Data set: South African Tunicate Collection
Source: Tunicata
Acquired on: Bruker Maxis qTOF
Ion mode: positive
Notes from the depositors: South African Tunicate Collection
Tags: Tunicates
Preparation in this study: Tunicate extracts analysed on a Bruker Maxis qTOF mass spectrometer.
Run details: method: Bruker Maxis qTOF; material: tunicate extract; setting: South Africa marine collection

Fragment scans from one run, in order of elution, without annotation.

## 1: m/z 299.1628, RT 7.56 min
105.068:17 121.096:16 123.046:23 157.070:16 167.153:20 177.160:28 177.183:23 178.054:25 196.034:23 224.127:26 236.026:21 237.184:22 239.236:16 240.258:16 244.095:29 245.088:15 257.151:31 275.156:24 279.195:23 297.179:26 297.251:18 299.162:999

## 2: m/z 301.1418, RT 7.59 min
130.991:57 143.040:54 145.103:53 171.117:46 172.111:59 178.047:47 197.017:49 227.150:94 229.095:40 232.094:66 239.199:41 258.246:81 259.098:57 283.181:58 283.280:80 285.144:78 299.162:999 299.237:40 301.143:855

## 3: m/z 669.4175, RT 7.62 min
184.072:16 301.134:31 319.147:18 377.233:19 413.267:21 421.230:15 487.216:16 569.357:24 665.469:15 666.373:22 669.419:999

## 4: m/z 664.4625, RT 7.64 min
121.067:148 144.082:96 177.136:82 233.190:147 234.191:172 277.215:221 278.216:76 315.218:71 333.172:136 338.111:119 352.247:71 365.148:71 387.197:102 389.237:73 421.244:88 457.253:88 479.208:88 523.214:91 647.442:145 648.457:131 662.300:67 664.464:999

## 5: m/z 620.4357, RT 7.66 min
121.063:76 133.089:109 184.075:357 259.210:66 277.215:134 301.166:122 317.204:73 321.239:62 337.103:79 343.235:75 347.225:67 351.194:75 365.137:309 367.137:88 491.288:98 541.611:90 589.294:89 603.403:244 604.409:182 606.413:72 617.457:65 620.437:999

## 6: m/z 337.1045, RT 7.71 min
161.098:101 175.061:71 211.070:79 221.117:130 260.213:77 277.180:55 293.178:95 297.141:77 299.166:90 319.267:124 334.189:55 335.129:140 335.223:86 335.275:55 337.105:999

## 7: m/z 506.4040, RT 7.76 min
104.106:259 132.102:127 184.075:105 235.164:60 251.202:91 252.202:61 265.176:54 274.146:42 277.173:64 277.216:53 279.240:56 281.245:58 285.102:66 299.172:64 301.104:62 301.145:404 302.153:51 303.131:65 365.144:91 391.691:64 440.159:51 506.404:999

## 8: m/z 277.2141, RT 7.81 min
103.086:28 121.028:40 121.102:25 137.099:40 142.078:26 149.023:999 150.027:87 165.043:26 175.111:29 187.111:26 205.086:40 216.944:33 221.041:26 221.110:34 225.259:30 226.925:27 248.243:35 258.154:40 261.217:28 275.199:43 275.241:55 277.212:120

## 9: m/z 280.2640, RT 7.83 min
97.110:25 121.028:35 136.119:32 149.024:999 150.027:109 151.029:48 152.030:30 161.135:29 205.085:56 206.094:28 206.185:24 221.186:32 236.234:30 245.229:27 248.235:30 251.128:31 261.245:26 277.109:33 277.179:30 278.218:60 278.249:57 280.263:179

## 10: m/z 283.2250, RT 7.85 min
95.083:69 109.101:69 111.077:75 119.085:61 135.119:167 139.114:90 145.101:60 150.050:84 152.036:77 165.092:81 169.051:107 191.175:125 197.130:91 223.124:88 243.176:107 262.132:80 263.244:94 265.213:62 280.261:103 281.210:68 281.260:229 283.224:999

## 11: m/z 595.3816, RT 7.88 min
104.114:78 151.105:90 166.070:79 183.098:75 184.078:114 209.197:82 214.127:83 244.087:87 256.088:78 283.225:325 284.229:91 301.142:92 333.165:110 335.123:136 336.132:120 337.116:156 346.170:83 442.201:87 471.270:86 503.227:207 568.300:90 595.380:999

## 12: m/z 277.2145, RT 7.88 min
91.081:83 109.099:53 121.105:58 149.023:999 150.029:77 167.033:90 205.083:86 205.105:53 206.200:58 207.138:55 218.213:71 219.185:56 221.115:55 222.126:56 230.133:67 243.213:51 257.192:65 275.109:56 275.169:84 275.201:138 275.272:61 277.215:209

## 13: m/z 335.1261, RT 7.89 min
149.027:50 210.158:50 222.095:49 250.184:50 263.240:43 271.999:67 280.260:48 281.267:72 298.146:38 316.146:37 317.161:33 319.225:47 319.272:34 320.027:33 332.341:32 333.168:301 333.238:85 335.127:999

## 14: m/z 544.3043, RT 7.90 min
263.201:39 301.143:59 312.079:61 323.086:47 335.127:115 336.088:69 336.131:37 338.096:40 352.116:73 406.165:50 407.171:46 420.180:420 421.184:62 422.192:56 432.217:37 446.197:39 458.236:52 460.211:127 487.221:36 504.260:40 542.286:112 544.305:999

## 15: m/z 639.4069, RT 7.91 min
184.077:99 200.099:54 211.054:47 297.076:76 301.144:42 311.187:74 333.163:45 335.122:119 337.104:72 359.218:70 365.136:321 366.140:67 367.150:46 384.251:65 434.129:53 435.764:54 464.393:52 486.322:53 631.689:52 636.438:87 637.288:49 639.411:999

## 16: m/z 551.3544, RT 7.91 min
184.072:72 186.078:64 255.004:71 270.240:100 271.154:55 275.165:69 277.212:103 281.160:83 283.289:57 295.223:56 301.143:316 302.150:62 343.163:82 345.240:56 397.220:93 409.188:76 410.207:93 424.813:55 437.220:70 549.335:150 549.386:85 551.355:999

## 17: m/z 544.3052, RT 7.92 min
287.198:38 301.142:97 311.082:59 333.165:64 335.128:56 336.089:48 351.109:41 352.114:74 353.132:41 392.155:39 406.158:81 420.181:430 421.185:255 423.186:43 432.204:39 435.201:41 458.230:86 460.213:178 461.216:41 529.366:49 542.288:77 544.305:999

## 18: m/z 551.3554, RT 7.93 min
156.069:37 184.074:38 186.087:66 251.251:50 262.083:47 271.132:43 273.146:34 273.175:51 275.163:53 275.192:36 276.235:54 277.218:56 301.079:38 301.140:310 302.140:37 312.262:62 323.172:48 348.132:40 423.193:37 465.244:65 548.376:48 551.353:999

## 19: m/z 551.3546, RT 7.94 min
184.075:30 186.084:39 209.194:64 231.123:33 239.062:32 273.109:34 273.148:47 273.180:59 275.140:32 277.178:40 277.213:100 283.225:47 291.732:47 299.138:38 301.142:189 425.222:38 444.237:44 465.252:36 549.255:33 549.324:47 549.401:32 551.355:999

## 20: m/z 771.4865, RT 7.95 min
184.074:228 185.074:68 371.193:83 563.308:70 633.405:103 767.548:56 768.577:56 771.485:999

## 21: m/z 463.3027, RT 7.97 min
109.066:92 111.043:64 156.072:68 177.119:75 197.979:71 199.090:94 200.969:76 209.190:169 258.087:76 259.194:86 261.039:67 301.144:95 325.257:82 326.091:64 326.693:91 358.708:78 377.188:66 405.261:80 445.021:92 449.234:78 461.199:120 463.302:999

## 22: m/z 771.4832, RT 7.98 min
88.027:156 180.097:79 184.072:243 185.079:53 233.826:80 301.139:52 343.235:77 493.129:57 493.198:67 566.271:71 769.570:83 771.484:999

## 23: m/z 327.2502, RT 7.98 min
95.086:80 135.045:85 206.964:79 223.042:108 230.118:93 233.103:92 246.092:93 246.139:80 253.077:59 285.277:127 286.281:55 287.195:90 305.160:76 307.269:85 310.315:66 325.166:61 325.213:97 325.350:80 327.252:999

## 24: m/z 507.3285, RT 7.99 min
104.105:151 125.001:59 142.059:59 155.067:34 181.029:31 184.072:302 200.115:31 209.191:53 215.067:33 233.076:59 266.078:29 283.221:46 285.190:36 299.169:35 301.141:999 301.211:46 302.145:77 327.293:34 365.302:30 438.403:35 503.228:37 507.329:963

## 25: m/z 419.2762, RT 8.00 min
141.056:82 207.096:74 209.190:827 210.193:205 251.093:74 271.094:122 293.134:83 301.144:69 307.134:75 311.131:74 343.231:81 417.296:51 419.277:999

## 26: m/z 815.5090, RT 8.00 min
184.072:170 497.041:79 538.289:52 811.545:153 812.407:56 815.511:999

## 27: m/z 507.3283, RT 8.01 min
104.106:105 107.087:35 124.998:54 155.067:37 166.060:28 184.076:105 223.096:25 233.076:24 243.121:30 260.142:21 261.057:21 283.227:38 285.172:24 301.140:310 302.143:58 303.145:26 305.255:31 329.204:27 381.191:43 421.211:23 422.235:36 507.329:999

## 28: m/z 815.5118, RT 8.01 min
176.958:71 184.073:165 351.194:74 404.197:44 419.181:60 470.201:53 564.512:61 811.552:87 815.513:999

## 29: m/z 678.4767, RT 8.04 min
147.084:116 184.074:119 233.196:169 261.269:174 283.235:113 329.243:232 337.099:229 365.135:340 365.231:105 365.280:161 367.231:145 375.250:158 381.329:105 389.304:111 401.228:200 419.182:116 597.334:111 661.454:232 662.449:111 678.474:999

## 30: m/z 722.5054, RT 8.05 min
133.085:131 184.072:141 247.207:222 291.234:165 311.026:111 333.175:124 337.266:96 366.129:77 419.222:71 705.469:284 706.460:88 719.369:92 722.502:999
